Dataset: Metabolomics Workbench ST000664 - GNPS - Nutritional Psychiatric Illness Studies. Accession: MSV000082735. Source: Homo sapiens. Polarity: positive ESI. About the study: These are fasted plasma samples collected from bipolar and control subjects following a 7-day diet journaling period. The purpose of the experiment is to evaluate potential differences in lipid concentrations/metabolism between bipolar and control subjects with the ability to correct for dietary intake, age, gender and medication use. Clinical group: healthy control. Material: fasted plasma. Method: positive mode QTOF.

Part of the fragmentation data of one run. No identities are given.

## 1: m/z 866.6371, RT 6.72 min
184.073|10;808.582|100;866.634|18

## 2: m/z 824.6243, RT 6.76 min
184.074|15;766.572|100;824.615|37

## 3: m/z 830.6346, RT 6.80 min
184.073|13;647.497|4;771.487|5
772.582|100;830.633|19

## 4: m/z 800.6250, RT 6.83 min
184.073|29;185.076|3;385.273|4
416.289|2;742.572|100;760.583|2

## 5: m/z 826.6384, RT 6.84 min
184.073|13;768.586|100;826.635|19

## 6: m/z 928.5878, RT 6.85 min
184.073|13;734.564|100;760.579|8
928.590|26

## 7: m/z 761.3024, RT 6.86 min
86.098|3;125.000|7;184.073|100
185.076|31;496.338|2;497.341|2
759.141|10

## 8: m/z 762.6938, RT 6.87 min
86.098|2;125.000|5;184.073|100
185.076|53;186.078|25;760.139|11

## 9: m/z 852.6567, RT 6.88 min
184.073|13;794.602|100;852.652|14

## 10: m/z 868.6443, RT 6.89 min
184.073|11;810.596|100;868.649|18

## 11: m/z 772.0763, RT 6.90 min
124.999|3;146.982|3;184.073|84
185.077|6;186.077|2;577.512|5
578.530|4;599.488|6;599.507|5
600.503|6;723.489|15;724.497|12
760.581|100;761.584|73;762.589|3
763.597|2;766.578|8;772.075|18

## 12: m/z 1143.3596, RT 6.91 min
184.072|21;723.502|8;731.605|30
732.603|4;732.633|4;734.552|6
734.572|4;742.579|4;744.590|21
758.578|25;760.584|100;761.566|11
761.590|28;762.588|23;763.606|10
764.595|5;765.552|4;765.580|9
766.563|26;766.590|12;768.579|9
768.604|6;782.568|40;783.557|18
785.588|4;834.591|8;834.633|8
1143.373|4

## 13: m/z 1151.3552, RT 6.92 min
184.071|6;599.498|3;723.495|8
760.578|99;761.587|10;762.589|4
782.562|100;783.568|11;784.563|2
1151.357|39

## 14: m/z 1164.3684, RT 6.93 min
184.073|14;723.495|4;734.577|8
756.558|2;758.566|8;760.584|100
761.585|25;762.554|2;762.597|7
768.597|4;770.607|4;772.586|8
773.600|8;782.565|61;783.569|15
784.577|22;785.597|7;786.597|19
798.615|3;806.593|6;807.571|3
808.583|26;809.585|7;810.608|4
833.602|2;834.596|5;835.603|2
1164.361|85

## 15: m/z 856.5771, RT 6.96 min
184.074|3;651.531|2;673.512|13
797.501|14;798.596|13;811.602|2
834.578|1;834.605|1;856.577|100

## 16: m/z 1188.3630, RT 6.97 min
184.075|31;744.580|14;745.617|18
760.576|73;761.587|59;762.591|14
768.586|16;769.581|13;769.612|12
770.601|51;771.613|30;772.583|14
772.614|18;782.557|30;783.561|15
786.597|48;787.591|16;794.602|32
795.596|22;796.596|11;806.562|12
810.593|100;811.601|43;812.616|20
813.603|12;832.575|42;833.581|22
1188.367|97

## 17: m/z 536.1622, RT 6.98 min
147.065|12;149.045|3;207.032|3
221.084|6;223.065|3;265.022|4
281.050|88;299.060|10;326.966|18
341.017|11;359.028|3;415.038|27
503.106|38;519.138|31;536.163|100

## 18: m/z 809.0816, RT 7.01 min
124.998|2;146.981|4;184.073|100
185.076|5;603.531|7;625.514|27
626.517|9;649.512|2;749.506|27
750.510|11;786.597|19;787.600|24
788.603|28;789.609|19;790.601|3

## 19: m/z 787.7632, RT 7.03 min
86.098|4;125.000|10;184.073|100
184.850|3;184.963|7;185.076|39
524.369|4;525.371|6;604.537|3
785.076|23

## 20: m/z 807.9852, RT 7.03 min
184.073|42;185.076|4;625.513|2
749.508|4;786.598|77;787.600|100
788.603|23

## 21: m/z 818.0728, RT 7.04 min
184.073|27;502.313|2;502.333|4
503.325|2;506.351|6;506.382|3
524.348|2;524.384|3;526.334|7
527.320|2;603.546|2;604.530|2
627.517|5;628.538|3;633.590|1
634.549|2;675.935|3;676.437|1
759.586|3;760.583|37;766.481|5
786.605|1;787.607|4;806.539|2
808.590|2;810.603|43;811.611|3
818.075|100

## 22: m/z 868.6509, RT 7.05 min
184.073|11;810.596|100;868.649|15

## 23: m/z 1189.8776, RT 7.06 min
184.072|21;748.587|4;749.509|5
758.587|5;760.550|3;760.582|12
761.587|4;770.589|5;771.609|12
772.613|9;773.584|6;774.595|4
782.557|22;783.567|10;784.593|4
786.597|100;787.599|32;788.608|7
789.616|9;807.618|3;808.579|52
809.590|19;810.598|48;811.595|17
832.575|22;833.574|4;833.600|7
1189.865|67

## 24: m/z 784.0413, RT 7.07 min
125.000|3;184.073|100;185.076|6
600.496|2;760.578|3;761.587|4
762.586|5

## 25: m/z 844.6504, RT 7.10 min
184.074|11;786.597|100;844.650|15

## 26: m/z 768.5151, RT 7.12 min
184.073|8;341.305|11;627.533|100

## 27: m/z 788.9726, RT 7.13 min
125.000|4;184.073|100;185.076|43
186.077|18;786.070|8

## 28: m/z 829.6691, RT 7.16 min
184.073|23;185.076|1;465.343|1
506.361|1;526.328|1;770.598|1
771.609|18;811.668|1;829.675|100

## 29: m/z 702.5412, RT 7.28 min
266.281|1;279.271|2;311.260|3
313.272|7;338.213|1;339.289|39
364.261|16;390.273|3;392.294|2
438.299|1;462.298|3;561.521|14
684.520|2;702.538|100

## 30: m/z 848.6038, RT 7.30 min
184.073|100;185.078|17;186.080|4
766.573|5;789.479|11;789.502|4
789.608|29;790.614|82;814.629|8
836.608|5

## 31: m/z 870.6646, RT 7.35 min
184.074|10;812.613|100;870.664|18

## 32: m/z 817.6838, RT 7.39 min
184.074|34;758.519|7;759.567|14
759.634|100;817.674|62

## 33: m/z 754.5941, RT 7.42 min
337.274|2;361.274|14;362.277|20
363.280|15;392.292|8;393.296|13
394.298|7;612.541|2;613.552|100
736.551|2

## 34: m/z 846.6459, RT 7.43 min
184.073|15;788.612|100;846.644|44

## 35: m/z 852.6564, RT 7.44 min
184.073|10;792.517|2;794.601|100
852.647|26

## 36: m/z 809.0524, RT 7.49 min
146.983|4;184.073|74;603.524|5
605.539|4;624.564|15;625.510|14
625.572|56;626.508|6;626.528|6
626.578|5;748.563|19;749.503|14
749.559|100;750.491|3;750.546|7
750.589|5;751.523|4;762.597|25
763.591|4;774.563|6;784.577|21
785.643|6;787.602|4;788.611|91
789.617|38;790.654|5;806.560|4
807.007|7

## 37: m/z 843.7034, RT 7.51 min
184.073|18;785.582|4;785.648|100
843.700|14

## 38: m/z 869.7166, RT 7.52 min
184.073|18;810.594|2;811.581|5
811.663|100;869.706|19

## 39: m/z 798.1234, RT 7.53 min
125.000|3;184.074|100;185.076|13
624.567|3;627.520|3;656.564|5
748.556|4;751.525|3;762.595|7
774.565|2;784.578|13;785.581|4
785.648|14;786.598|2;788.609|36
789.616|25;790.617|11;798.125|5

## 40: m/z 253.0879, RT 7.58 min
59.063|40;114.952|2;116.968|59
134.979|6;152.989|2;195.036|100
253.090|11

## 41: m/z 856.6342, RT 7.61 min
184.073|14;796.630|2;797.623|6
798.625|72;856.637|100

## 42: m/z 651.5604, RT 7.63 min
59.063|38;534.520|1;593.480|1
651.562|100

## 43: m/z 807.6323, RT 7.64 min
184.073|3;624.565|12;666.587|1
748.557|23;805.031|1;807.630|100

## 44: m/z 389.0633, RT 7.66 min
116.968|25;134.980|3;195.036|100
371.054|18;389.067|7

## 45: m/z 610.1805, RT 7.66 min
221.083|10;239.238|2;245.228|2
263.236|3;267.002|7;281.052|11
285.008|2;311.259|7;313.274|42
326.960|2;337.273|32;339.289|9
355.070|49;400.984|7;415.031|5
575.502|85;577.125|3;593.524|3
610.181|100

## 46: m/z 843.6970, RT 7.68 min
184.073|16;722.510|2;784.543|2
785.583|15;785.640|100

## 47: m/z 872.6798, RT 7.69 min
184.074|14;814.627|100

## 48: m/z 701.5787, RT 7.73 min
59.063|19;184.073|4;383.142|1
439.200|2;439.218|1;495.261|5
538.508|1;551.321|2;551.340|2
603.511|1;607.394|2;660.287|1
701.577|100

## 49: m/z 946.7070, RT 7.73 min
195.032|2;264.267|17;282.285|2
360.116|2;586.591|14;604.599|87
622.614|21;766.628|2;766.658|4
861.608|5;886.565|3;886.594|7
887.561|2;928.700|84;946.714|100

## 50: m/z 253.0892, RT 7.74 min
59.064|44;88.938|2;114.953|3
116.969|67;134.980|5;152.988|3
195.037|100;253.092|10

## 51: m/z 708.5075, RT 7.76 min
439.201|4;495.266|17;551.328|23
567.568|2;607.393|33;663.450|67
667.236|4;708.508|100
